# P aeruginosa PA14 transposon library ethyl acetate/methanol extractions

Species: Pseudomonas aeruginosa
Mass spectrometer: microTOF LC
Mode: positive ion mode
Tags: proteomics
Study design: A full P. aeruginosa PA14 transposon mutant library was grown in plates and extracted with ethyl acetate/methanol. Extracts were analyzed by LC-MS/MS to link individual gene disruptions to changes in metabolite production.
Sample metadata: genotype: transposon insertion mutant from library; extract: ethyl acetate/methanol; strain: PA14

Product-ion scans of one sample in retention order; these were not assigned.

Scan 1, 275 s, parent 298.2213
msms <- data.frame(MZ = c(158.063, 159.069, 160.073, 162.058, 172.075, 173.080, 174.059, 175.064, 183.070, 184.077, 186.087, 188.072, 196.078, 198.093, 210.092, 212.108, 296.203, 298.217),
  I = c(66, 388, 107, 44, 409, 81, 55, 53, 92, 148, 49, 51, 43, 77, 38, 64, 78, 1000))

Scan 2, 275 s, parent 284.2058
msms <- data.frame(MZ = c(156.081, 158.062, 159.069, 160.075, 172.076, 173.083, 174.058, 175.066, 183.071, 184.077, 185.087, 186.062, 188.074, 198.092, 199.097, 212.106, 268.170, 284.203),
  I = c(115, 100, 833, 140, 479, 168, 122, 126, 89, 613, 155, 345, 92, 582, 169, 118, 78, 1000))

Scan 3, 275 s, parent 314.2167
msms <- data.frame(MZ = c(146.061, 158.064, 159.068, 160.077, 172.076, 174.059, 175.062, 184.076, 185.080, 188.074, 196.072, 198.092, 199.106, 202.086, 212.100, 216.115, 296.200, 314.213),
  I = c(82, 102, 416, 248, 224, 172, 114, 390, 164, 149, 119, 184, 164, 112, 141, 90, 126, 1000))

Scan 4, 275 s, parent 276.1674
msms <- data.frame(MZ = c(133.054, 146.061, 147.068, 159.072, 160.073, 162.055, 173.079, 175.063, 176.066, 188.072, 189.078, 202.090, 273.204, 274.184),
  I = c(22, 50, 60, 41, 37, 22, 23, 480, 69, 102, 21, 23, 191, 1000))

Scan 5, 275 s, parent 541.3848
msms <- data.frame(MZ = c(185.084, 270.186, 271.188, 272.201, 273.208, 274.197),
  I = c(26, 1000, 205, 859, 151, 22))

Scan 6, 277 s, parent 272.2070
msms <- data.frame(MZ = c(130.066, 146.063, 147.069, 158.061, 159.070, 160.074, 168.082, 172.077, 173.081, 175.064, 184.078, 185.084, 186.088, 188.074, 198.092, 270.186),
  I = c(25, 28, 20, 25, 1000, 153, 69, 559, 122, 109, 541, 280, 144, 33, 32, 599))

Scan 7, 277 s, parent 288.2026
msms <- data.frame(MZ = c(130.066, 158.061, 159.069, 160.072, 162.056, 172.077, 173.083, 175.064, 176.069, 184.079, 186.092, 187.094, 188.072, 198.089, 200.104, 214.124, 270.184, 286.200),
  I = c(50, 118, 1000, 165, 288, 252, 71, 252, 65, 52, 337, 38, 91, 38, 35, 57, 50, 140))

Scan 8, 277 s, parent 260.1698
msms <- data.frame(MZ = c(130.064, 146.062, 147.068, 159.068, 161.042, 174.052, 175.064, 176.066, 177.072, 178.986, 186.056, 187.061, 188.071, 189.068, 200.095, 239.731, 252.013, 258.146),
  I = c(104, 103, 232, 80, 28, 31, 1000, 54, 32, 37, 430, 64, 281, 59, 33, 34, 39, 137))

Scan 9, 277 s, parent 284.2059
msms <- data.frame(MZ = c(146.059, 158.058, 159.068, 160.073, 172.078, 173.078, 174.056, 175.062, 176.070, 184.074, 185.085, 186.062, 188.072, 198.090, 199.099, 200.104, 212.109, 282.180),
  I = c(175, 140, 1000, 144, 503, 86, 122, 361, 83, 358, 245, 540, 201, 434, 206, 84, 134, 93))

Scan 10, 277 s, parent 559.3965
msms <- data.frame(MZ = c(159.071, 162.053, 211.094, 270.188, 271.191, 272.201, 273.208, 274.184, 286.199, 288.198, 289.198, 300.188),
  I = c(28, 22, 21, 293, 59, 1000, 150, 60, 27, 780, 178, 58))

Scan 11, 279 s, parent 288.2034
msms <- data.frame(MZ = c(130.067, 144.047, 146.060, 147.068, 158.061, 159.070, 160.073, 162.056, 172.076, 173.080, 175.064, 176.069, 186.091, 187.092, 188.071, 214.124, 270.186, 286.206),
  I = c(37, 30, 45, 41, 107, 1000, 118, 262, 258, 66, 277, 63, 345, 28, 90, 35, 51, 104))

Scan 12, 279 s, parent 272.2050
msms <- data.frame(MZ = c(146.058, 147.069, 158.061, 159.068, 160.073, 168.081, 172.077, 173.081, 175.063, 176.070, 184.075, 185.083, 186.063, 188.072, 189.078, 198.094, 200.070, 270.186),
  I = c(136, 154, 90, 1000, 143, 88, 674, 143, 780, 78, 430, 323, 210, 241, 46, 45, 38, 724))

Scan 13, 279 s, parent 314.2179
msms <- data.frame(MZ = c(158.059, 159.069, 160.075, 162.056, 172.076, 173.082, 174.059, 175.064, 176.068, 183.070, 184.078, 186.087, 198.091, 202.092, 216.102, 226.123, 230.120, 296.199),
  I = c(274, 1000, 258, 373, 806, 142, 136, 201, 169, 163, 320, 216, 220, 130, 202, 129, 142, 236))

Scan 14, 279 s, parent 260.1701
msms <- data.frame(MZ = c(130.072, 134.056, 144.043, 146.059, 147.068, 148.074, 158.062, 159.074, 174.055, 175.063, 176.069, 186.057, 187.065, 188.073, 202.078, 203.086, 212.253, 258.149),
  I = c(45, 34, 29, 202, 134, 56, 30, 38, 49, 1000, 197, 88, 54, 138, 49, 30, 33, 108))

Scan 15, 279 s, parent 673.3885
msms <- data.frame(MZ = c(211.131, 295.150, 299.108, 315.108, 339.288, 357.185, 381.259, 382.272, 383.272, 395.014, 399.256, 400.978, 405.252, 503.249, 519.201, 527.318, 550.149, 673.380),
  I = c(369, 125, 83, 592, 75, 92, 742, 219, 75, 86, 89, 75, 83, 236, 81, 336, 75, 1000))

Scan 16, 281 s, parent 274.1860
msms <- data.frame(MZ = c(130.067, 146.061, 147.067, 158.061, 159.069, 160.074, 162.056, 172.077, 173.078, 174.064, 175.063, 176.068, 177.061, 186.057, 188.073, 189.079, 272.197, 274.183),
  I = c(18, 31, 45, 18, 91, 19, 13, 84, 13, 20, 396, 35, 16, 153, 99, 25, 323, 1000))

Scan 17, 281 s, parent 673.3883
msms <- data.frame(MZ = c(158.993, 185.014, 189.207, 211.133, 295.158, 315.107, 316.108, 317.105, 333.140, 357.189, 381.258, 382.262, 393.179, 409.168, 503.252, 504.249, 527.313, 673.380),
  I = c(125, 206, 158, 368, 219, 769, 134, 130, 247, 150, 741, 437, 166, 134, 275, 279, 559, 1000))

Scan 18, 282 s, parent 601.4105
msms <- data.frame(MZ = c(67.056, 160.088, 162.058, 200.118, 221.015, 227.025, 286.205, 288.195, 289.205, 298.201, 300.193, 302.214, 313.198, 314.213, 315.217, 316.222, 372.909, 415.231),
  I = c(44, 46, 40, 33, 25, 25, 61, 612, 120, 28, 108, 68, 30, 1000, 211, 98, 27, 39))

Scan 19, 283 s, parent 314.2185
msms <- data.frame(MZ = c(146.059, 158.060, 159.069, 160.076, 162.056, 172.076, 173.080, 175.063, 176.071, 183.068, 184.076, 186.092, 188.068, 196.076, 198.095, 200.105, 212.106, 296.200),
  I = c(100, 282, 1000, 274, 276, 619, 180, 272, 224, 138, 374, 147, 107, 102, 101, 93, 122, 163))

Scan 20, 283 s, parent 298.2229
msms <- data.frame(MZ = c(146.063, 158.061, 159.069, 160.074, 172.076, 173.081, 174.081, 175.064, 183.068, 184.077, 185.078, 186.087, 196.081, 198.089, 210.092, 211.101, 212.106, 296.205),
  I = c(34, 92, 830, 95, 1000, 209, 57, 53, 37, 85, 56, 102, 34, 156, 47, 54, 73, 190))

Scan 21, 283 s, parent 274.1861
msms <- data.frame(MZ = c(146.062, 147.070, 158.059, 159.070, 160.072, 172.074, 173.081, 174.061, 175.064, 176.067, 186.057, 187.055, 188.071, 189.079, 200.072, 201.076, 202.088, 272.196),
  I = c(345, 230, 46, 374, 73, 197, 95, 40, 1000, 179, 356, 64, 464, 120, 44, 46, 117, 907))

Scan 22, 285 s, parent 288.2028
msms <- data.frame(MZ = c(133.054, 146.060, 147.069, 158.064, 159.068, 160.072, 172.076, 173.081, 175.064, 176.069, 186.058, 187.063, 188.071, 189.077, 198.089, 200.081, 202.087, 286.206),
  I = c(34, 156, 116, 36, 435, 85, 226, 59, 1000, 161, 429, 54, 445, 119, 35, 40, 60, 557))

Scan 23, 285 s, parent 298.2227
msms <- data.frame(MZ = c(158.060, 159.069, 160.072, 172.077, 173.081, 174.076, 175.065, 183.069, 184.076, 185.082, 186.096, 188.074, 197.079, 198.093, 199.096, 210.091, 211.097, 296.201),
  I = c(49, 826, 98, 1000, 160, 54, 73, 109, 135, 149, 91, 52, 46, 129, 57, 82, 59, 354))

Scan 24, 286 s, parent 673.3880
msms <- data.frame(MZ = c(85.028, 169.049, 203.023, 211.129, 263.042, 295.151, 305.116, 315.107, 316.104, 333.132, 341.781, 381.259, 382.267, 503.245, 505.243, 527.321, 528.314, 544.289),
  I = c(97, 63, 66, 230, 84, 118, 63, 1000, 144, 66, 69, 791, 179, 196, 66, 233, 132, 66))

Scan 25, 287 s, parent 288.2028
msms <- data.frame(MZ = c(130.072, 146.062, 147.068, 158.058, 159.069, 160.073, 162.055, 172.076, 173.079, 174.057, 175.064, 176.067, 186.057, 187.062, 188.072, 189.075, 202.088, 286.205),
  I = c(35, 214, 215, 31, 358, 57, 81, 159, 50, 74, 1000, 163, 397, 62, 414, 90, 62, 503))

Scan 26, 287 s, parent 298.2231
msms <- data.frame(MZ = c(146.061, 158.060, 159.069, 160.073, 172.077, 173.083, 175.066, 183.072, 184.076, 185.084, 186.090, 198.090, 199.096, 200.105, 210.092, 212.107, 224.107, 296.201),
  I = c(50, 108, 908, 205, 1000, 368, 48, 47, 155, 87, 136, 82, 40, 40, 33, 64, 33, 238))

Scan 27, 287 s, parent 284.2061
msms <- data.frame(MZ = c(146.061, 147.070, 158.058, 159.069, 160.075, 168.081, 172.078, 173.083, 174.056, 175.065, 184.077, 185.083, 186.059, 188.075, 189.077, 198.093, 199.096, 200.080),
  I = c(184, 75, 75, 396, 90, 85, 477, 106, 161, 270, 566, 328, 1000, 152, 77, 336, 148, 79))

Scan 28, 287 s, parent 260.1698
msms <- data.frame(MZ = c(102.046, 131.077, 146.060, 147.066, 148.070, 159.071, 162.053, 174.057, 175.063, 176.065, 186.058, 187.076, 188.069, 189.070, 190.090, 200.073, 202.088, 258.156),
  I = c(67, 73, 141, 354, 59, 159, 163, 134, 1000, 226, 100, 49, 426, 92, 49, 151, 59, 167))

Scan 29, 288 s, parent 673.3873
msms <- data.frame(MZ = c(85.032, 129.056, 197.049, 211.132, 212.132, 263.122, 295.145, 315.106, 316.110, 333.109, 357.187, 373.150, 381.260, 382.269, 503.240, 527.320, 528.318, 673.378),
  I = c(107, 136, 81, 173, 102, 79, 105, 580, 95, 268, 93, 107, 615, 190, 204, 302, 102, 1000))

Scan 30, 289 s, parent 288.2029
msms <- data.frame(MZ = c(130.066, 146.062, 147.068, 159.068, 160.075, 162.057, 172.076, 174.055, 175.064, 176.069, 186.057, 187.061, 188.071, 189.076, 202.087, 286.199),
  I = c(28, 118, 182, 151, 42, 33, 77, 37, 1000, 153, 323, 59, 350, 87, 53, 270))

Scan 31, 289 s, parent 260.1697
msms <- data.frame(MZ = c(104.051, 130.064, 133.061, 146.060, 147.069, 174.060, 175.063, 176.066, 186.055, 187.058, 188.072, 189.071, 190.084, 200.105, 202.097, 204.077, 206.159, 258.152),
  I = c(71, 49, 45, 109, 163, 73, 1000, 84, 124, 84, 177, 61, 46, 65, 83, 52, 46, 178))

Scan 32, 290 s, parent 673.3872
msms <- data.frame(MZ = c(71.086, 137.061, 169.048, 197.117, 211.131, 257.067, 295.159, 315.108, 333.107, 373.179, 381.263, 382.259, 409.174, 503.246, 504.246, 525.230, 527.319, 528.321),
  I = c(101, 85, 152, 87, 327, 93, 161, 682, 186, 87, 1000, 231, 104, 242, 104, 93, 406, 220))

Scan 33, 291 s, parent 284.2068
msms <- data.frame(MZ = c(146.060, 147.068, 159.069, 160.074, 168.084, 172.077, 173.081, 174.055, 175.064, 176.070, 184.076, 185.084, 186.059, 187.060, 188.073, 198.093, 200.078, 202.085),
  I = c(170, 50, 702, 78, 88, 493, 60, 54, 362, 42, 861, 657, 1000, 84, 140, 123, 130, 91))

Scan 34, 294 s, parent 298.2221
msms <- data.frame(MZ = c(145.055, 159.068, 160.074, 172.076, 173.086, 174.056, 175.062, 183.072, 184.078, 185.085, 186.091, 198.094, 200.070, 210.090, 211.103, 214.130, 296.201, 298.219),
  I = c(55, 300, 108, 339, 153, 63, 179, 38, 113, 55, 64, 119, 44, 76, 39, 45, 174, 1000))

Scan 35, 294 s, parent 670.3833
msms <- data.frame(MZ = c(169.047, 171.138, 172.145, 187.051, 201.012, 201.075, 211.126, 221.036, 245.030, 263.044, 287.116, 315.110, 333.115, 381.262, 503.235, 527.313, 537.224, 561.303),
  I = c(112, 130, 137, 123, 144, 121, 114, 142, 130, 247, 148, 884, 173, 1000, 301, 386, 176, 187))

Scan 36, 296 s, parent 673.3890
msms <- data.frame(MZ = c(169.049, 203.026, 211.136, 245.032, 286.188, 315.108, 316.115, 333.115, 334.118, 357.193, 381.264, 382.257, 489.219, 503.249, 504.243, 527.325, 528.324, 537.209),
  I = c(84, 71, 149, 121, 85, 755, 72, 192, 91, 96, 1000, 190, 73, 291, 172, 451, 67, 73))

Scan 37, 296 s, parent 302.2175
msms <- data.frame(MZ = c(130.067, 132.042, 146.061, 147.069, 158.061, 159.069, 160.073, 162.056, 172.076, 173.078, 175.065, 176.072, 186.090, 188.070, 200.092, 284.202, 299.220, 300.229),
  I = c(46, 47, 99, 55, 134, 937, 164, 191, 513, 62, 309, 115, 306, 89, 70, 55, 59, 1000))

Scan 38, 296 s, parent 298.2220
msms <- data.frame(MZ = c(145.049, 158.062, 159.070, 160.080, 162.053, 168.080, 172.076, 173.088, 174.060, 175.064, 183.070, 184.076, 185.084, 186.088, 188.069, 198.091, 210.095, 296.207),
  I = c(90, 80, 766, 130, 85, 112, 1000, 179, 73, 207, 78, 587, 333, 220, 165, 125, 97, 144))

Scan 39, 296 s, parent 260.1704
msms <- data.frame(MZ = c(84.961, 129.056, 130.062, 146.068, 147.063, 149.074, 158.054, 159.065, 173.058, 175.065, 176.067, 186.054, 188.071, 189.079, 200.094, 202.089, 214.124, 258.156),
  I = c(52, 59, 109, 103, 224, 65, 59, 157, 63, 1000, 176, 253, 231, 183, 61, 74, 52, 122))

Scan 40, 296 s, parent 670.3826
msms <- data.frame(MZ = c(85.030, 141.022, 153.129, 171.068, 182.990, 185.014, 211.131, 288.194, 315.103, 333.117, 350.163, 357.188, 373.155, 381.261, 409.201, 503.246, 527.321, 627.871),
  I = c(122, 73, 107, 126, 73, 73, 316, 83, 607, 141, 94, 111, 175, 1000, 90, 252, 190, 88))

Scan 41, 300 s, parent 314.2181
msms <- data.frame(MZ = c(146.059, 147.066, 158.058, 159.068, 160.081, 162.057, 172.075, 173.078, 174.056, 175.063, 184.078, 185.083, 186.093, 188.072, 196.076, 198.091, 228.137, 312.229),
  I = c(344, 185, 136, 1000, 201, 241, 332, 158, 310, 631, 247, 126, 337, 535, 123, 199, 109, 609))

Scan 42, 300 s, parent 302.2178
msms <- data.frame(MZ = c(158.061, 159.069, 160.073, 162.058, 172.075, 173.079, 175.065, 186.092, 299.219, 300.232),
  I = c(25, 254, 47, 22, 94, 22, 77, 58, 52, 1000))

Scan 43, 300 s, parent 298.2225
msms <- data.frame(MZ = c(130.064, 146.061, 158.066, 159.069, 160.075, 168.081, 172.077, 173.082, 175.064, 184.077, 185.085, 186.089, 198.096, 199.097, 210.095, 211.097, 296.202, 298.219),
  I = c(18, 21, 15, 255, 38, 86, 199, 39, 24, 319, 156, 88, 38, 20, 18, 24, 44, 1000))

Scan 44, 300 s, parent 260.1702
msms <- data.frame(MZ = c(132.044, 133.054, 146.058, 147.067, 159.070, 160.071, 162.045, 174.055, 175.062, 176.070, 186.054, 188.066, 189.078, 234.939, 244.152, 258.154),
  I = c(76, 40, 156, 239, 150, 57, 55, 104, 1000, 104, 241, 176, 125, 121, 59, 110))

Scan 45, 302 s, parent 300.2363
msms <- data.frame(MZ = c(145.053, 159.069, 160.074, 168.084, 172.077, 173.085, 175.066, 184.076, 185.085, 186.090, 188.068, 198.093, 298.218, 300.233),
  I = c(12, 269, 24, 13, 148, 40, 31, 198, 104, 68, 17, 31, 483, 1000))

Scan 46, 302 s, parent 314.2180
msms <- data.frame(MZ = c(146.061, 158.061, 159.070, 160.073, 162.057, 172.075, 173.081, 174.056, 175.063, 176.065, 186.082, 188.073, 196.075, 198.092, 202.085, 298.224, 312.228, 314.213),
  I = c(109, 43, 292, 47, 116, 101, 68, 73, 354, 69, 83, 138, 48, 69, 53, 46, 238, 1000))

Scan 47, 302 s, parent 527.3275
msms <- data.frame(MZ = c(111.111, 169.040, 179.037, 187.056, 197.117, 211.133, 212.135, 221.043, 224.076, 263.043, 263.122, 281.120, 357.191, 358.199, 381.262, 382.262, 447.245, 527.320),
  I = c(37, 65, 36, 50, 36, 481, 101, 47, 45, 34, 59, 43, 558, 54, 465, 176, 46, 1000))

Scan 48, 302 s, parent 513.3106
msms <- data.frame(MZ = c(162.021, 175.059, 187.056, 197.117, 198.118, 202.007, 211.124, 213.080, 245.039, 272.173, 287.180, 325.161, 343.174, 357.186, 367.247, 369.152, 416.232, 439.247),
  I = c(114, 118, 299, 342, 189, 122, 256, 114, 106, 110, 110, 98, 1000, 272, 937, 118, 102, 110))

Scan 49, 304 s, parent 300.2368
msms <- data.frame(MZ = c(159.070, 160.071, 168.080, 172.077, 173.087, 175.063, 184.077, 185.083, 186.088, 188.075, 198.093, 199.102, 298.217, 300.233),
  I = c(236, 37, 42, 246, 27, 25, 207, 128, 68, 14, 24, 15, 520, 1000))

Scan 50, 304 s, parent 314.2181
msms <- data.frame(MZ = c(146.063, 159.068, 160.076, 162.056, 172.075, 173.081, 174.056, 175.064, 176.067, 184.077, 186.088, 188.073, 189.077, 198.091, 199.097, 202.085, 312.232, 314.213),
  I = c(90, 396, 51, 87, 202, 50, 70, 253, 64, 110, 95, 181, 75, 73, 44, 63, 431, 1000))

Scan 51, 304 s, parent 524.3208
msms <- data.frame(MZ = c(71.049, 115.008, 143.005, 153.134, 154.136, 171.127, 187.060, 211.130, 245.106, 293.185, 305.121, 313.137, 343.180, 357.188, 381.258, 415.251, 433.247, 522.634),
  I = c(90, 84, 172, 150, 106, 82, 256, 525, 100, 87, 161, 108, 95, 641, 1000, 106, 106, 82))

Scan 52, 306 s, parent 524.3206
msms <- data.frame(MZ = c(85.032, 153.126, 158.995, 169.039, 182.999, 187.065, 203.023, 211.134, 227.102, 245.106, 263.055, 263.117, 271.122, 289.139, 357.186, 381.260, 415.241, 433.234),
  I = c(107, 180, 95, 77, 142, 180, 107, 466, 85, 89, 138, 148, 115, 113, 456, 1000, 107, 99))

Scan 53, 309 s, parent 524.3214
msms <- data.frame(MZ = c(153.131, 167.008, 170.993, 172.078, 187.061, 201.011, 211.132, 221.102, 263.048, 273.152, 311.098, 349.162, 357.188, 381.264, 382.250, 415.236, 423.284, 466.866),
  I = c(121, 74, 61, 78, 72, 78, 727, 68, 87, 95, 64, 74, 589, 1000, 87, 87, 70, 76))

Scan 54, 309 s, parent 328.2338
msms <- data.frame(MZ = c(144.043, 147.034, 158.062, 159.070, 172.074, 173.082, 174.056, 176.070, 183.070, 184.076, 186.087, 190.030, 198.090, 199.094, 202.088, 212.104, 216.098, 326.247),
  I = c(54, 59, 53, 281, 505, 123, 57, 36, 46, 60, 121, 98, 45, 70, 77, 46, 57, 1000))

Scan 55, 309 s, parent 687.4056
msms <- data.frame(MZ = c(85.028, 211.130, 225.149, 245.100, 307.155, 315.106, 353.232, 354.222, 395.273, 396.285, 397.272, 409.162, 427.227, 503.248, 504.247, 541.346, 650.999, 687.395),
  I = c(105, 133, 121, 102, 331, 768, 111, 229, 712, 276, 108, 127, 105, 393, 108, 269, 124, 1000))

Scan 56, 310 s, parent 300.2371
msms <- data.frame(MZ = c(159.069, 160.075, 168.082, 172.077, 173.082, 175.065, 184.077, 185.084, 186.091, 188.075, 198.094, 228.129, 298.219, 300.234),
  I = c(235, 48, 41, 176, 44, 16, 209, 155, 82, 14, 33, 14, 576, 1000))

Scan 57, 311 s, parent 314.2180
msms <- data.frame(MZ = c(146.058, 147.067, 158.061, 159.069, 162.055, 172.077, 174.056, 175.063, 176.068, 185.081, 186.082, 188.070, 189.076, 198.091, 245.107, 263.117, 298.216, 312.233),
  I = c(279, 121, 120, 405, 225, 164, 384, 1000, 181, 108, 191, 457, 166, 183, 165, 118, 108, 201))

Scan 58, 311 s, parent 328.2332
msms <- data.frame(MZ = c(158.058, 159.069, 160.073, 172.075, 173.082, 175.081, 184.080, 185.088, 186.089, 188.069, 190.031, 191.035, 198.101, 199.102, 212.116, 310.217, 325.235, 326.248),
  I = c(35, 136, 56, 451, 71, 27, 73, 42, 84, 36, 57, 40, 48, 40, 34, 43, 68, 1000))

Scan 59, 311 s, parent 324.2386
msms <- data.frame(MZ = c(128.058, 146.029, 147.034, 159.071, 160.078, 172.073, 173.078, 182.097, 184.073, 185.083, 186.088, 190.034, 198.091, 199.097, 210.089, 211.109, 225.120, 324.234),
  I = c(35, 121, 38, 245, 66, 682, 114, 46, 153, 280, 95, 118, 288, 72, 72, 64, 41, 1000))

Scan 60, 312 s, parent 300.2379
msms <- data.frame(MZ = c(158.061, 159.069, 160.074, 168.082, 172.077, 173.082, 184.076, 185.083, 186.090, 198.090, 298.217, 300.234),
  I = c(14, 183, 25, 17, 99, 31, 159, 100, 55, 13, 384, 1000))

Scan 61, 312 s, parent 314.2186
msms <- data.frame(MZ = c(130.064, 146.062, 147.070, 159.070, 160.071, 162.058, 172.078, 173.083, 174.055, 175.063, 176.069, 186.087, 188.073, 214.115, 245.111, 298.221, 312.225, 314.214),
  I = c(48, 116, 65, 345, 69, 110, 157, 47, 148, 404, 66, 150, 202, 57, 60, 56, 114, 1000))

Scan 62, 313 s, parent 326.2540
msms <- data.frame(MZ = c(120.045, 146.027, 147.031, 159.069, 160.074, 172.073, 173.076, 183.070, 184.077, 185.081, 186.086, 190.033, 198.090, 199.101, 200.105, 210.091, 310.215, 324.232),
  I = c(90, 175, 70, 558, 171, 709, 261, 148, 310, 137, 178, 419, 434, 203, 161, 124, 90, 1000))

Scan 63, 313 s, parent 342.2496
msms <- data.frame(MZ = c(158.056, 159.070, 171.151, 172.076, 175.068, 183.068, 185.081, 186.087, 189.076, 198.091, 200.109, 224.095, 225.108, 228.137, 244.137, 324.231, 340.226, 342.246),
  I = c(59, 302, 55, 273, 41, 41, 53, 64, 50, 80, 92, 43, 60, 70, 48, 192, 101, 1000))

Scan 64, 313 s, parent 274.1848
msms <- data.frame(MZ = c(117.067, 118.070, 146.060, 147.068, 159.070, 163.061, 172.078, 175.065, 186.054, 187.065, 188.074, 200.066, 202.091, 203.086, 222.125, 230.118, 272.184, 274.182),
  I = c(55, 51, 64, 163, 57, 53, 71, 991, 208, 99, 146, 55, 112, 55, 55, 57, 75, 1000))

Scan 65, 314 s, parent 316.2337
msms <- data.frame(MZ = c(130.064, 146.060, 147.062, 159.069, 160.072, 162.056, 172.075, 173.079, 174.058, 175.062, 176.071, 186.092, 188.071, 200.104, 214.126, 245.104, 298.220, 314.214),
  I = c(48, 59, 59, 760, 144, 136, 181, 87, 54, 422, 160, 213, 170, 124, 52, 74, 68, 1000))

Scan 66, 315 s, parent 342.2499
msms <- data.frame(MZ = c(95.080, 111.118, 159.068, 162.056, 172.074, 175.064, 176.068, 184.083, 186.090, 187.103, 188.073, 196.072, 200.109, 212.108, 214.086, 228.146, 264.126, 340.236),
  I = c(126, 140, 1000, 273, 338, 273, 280, 157, 464, 126, 160, 123, 171, 154, 136, 123, 133, 334))

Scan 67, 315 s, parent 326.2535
msms <- data.frame(MZ = c(146.030, 147.030, 159.067, 160.072, 172.073, 173.081, 182.095, 184.076, 185.087, 186.092, 188.072, 190.033, 196.072, 198.092, 199.099, 202.088, 212.104, 324.233),
  I = c(210, 95, 351, 148, 805, 150, 70, 174, 127, 109, 71, 196, 85, 416, 203, 74, 96, 1000))

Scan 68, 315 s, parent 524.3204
msms <- data.frame(MZ = c(153.126, 169.049, 171.137, 185.014, 191.020, 192.006, 211.130, 227.099, 245.108, 263.119, 264.053, 287.126, 329.121, 343.173, 357.189, 381.261, 382.262, 409.175),
  I = c(241, 245, 175, 146, 106, 91, 1000, 110, 289, 235, 175, 119, 91, 91, 782, 902, 183, 96))

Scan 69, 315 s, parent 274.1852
msms <- data.frame(MZ = c(118.063, 146.061, 159.065, 172.070, 173.083, 174.057, 175.063, 176.070, 186.060, 187.057, 188.074, 189.081, 201.111, 202.092, 254.153, 260.168, 268.171, 272.181),
  I = c(116, 258, 195, 99, 86, 113, 1000, 99, 434, 149, 315, 109, 162, 89, 83, 126, 149, 394))

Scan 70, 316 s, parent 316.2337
msms <- data.frame(MZ = c(146.065, 147.067, 159.070, 160.073, 161.057, 162.055, 172.076, 173.084, 175.065, 176.070, 185.083, 186.093, 188.075, 200.102, 214.125, 298.217, 314.216, 316.229),
  I = c(45, 33, 339, 70, 28, 132, 110, 47, 159, 44, 26, 136, 78, 28, 30, 32, 282, 1000))

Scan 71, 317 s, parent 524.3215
msms <- data.frame(MZ = c(135.122, 153.135, 171.136, 187.066, 201.007, 203.021, 211.131, 221.108, 245.033, 245.107, 263.115, 287.108, 317.133, 331.141, 357.192, 381.261, 382.267, 391.169),
  I = c(111, 115, 160, 70, 92, 112, 926, 112, 139, 70, 126, 83, 104, 125, 1000, 864, 101, 78))

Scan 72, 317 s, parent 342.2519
msms <- data.frame(MZ = c(93.071, 159.069, 160.078, 162.054, 171.135, 172.082, 175.065, 176.076, 185.083, 186.086, 196.086, 198.088, 200.109, 212.105, 258.142, 260.997, 324.237, 340.229),
  I = c(179, 1000, 335, 415, 151, 670, 179, 387, 160, 193, 156, 618, 245, 179, 156, 179, 396, 453))

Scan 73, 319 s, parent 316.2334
msms <- data.frame(MZ = c(130.063, 146.062, 158.060, 159.069, 160.075, 162.054, 172.077, 173.089, 175.063, 176.073, 186.085, 188.071, 189.073, 198.088, 203.090, 298.226, 313.232, 314.218),
  I = c(86, 159, 122, 1000, 117, 325, 322, 115, 553, 63, 90, 220, 143, 57, 50, 57, 68, 996))

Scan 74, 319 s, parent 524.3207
msms <- data.frame(MZ = c(71.049, 120.045, 153.132, 172.141, 175.042, 211.130, 242.155, 245.033, 246.108, 272.183, 281.127, 305.127, 343.157, 357.191, 381.258, 382.280, 383.307, 437.272),
  I = c(227, 98, 188, 81, 76, 717, 104, 115, 92, 101, 101, 106, 148, 745, 1000, 233, 78, 87))
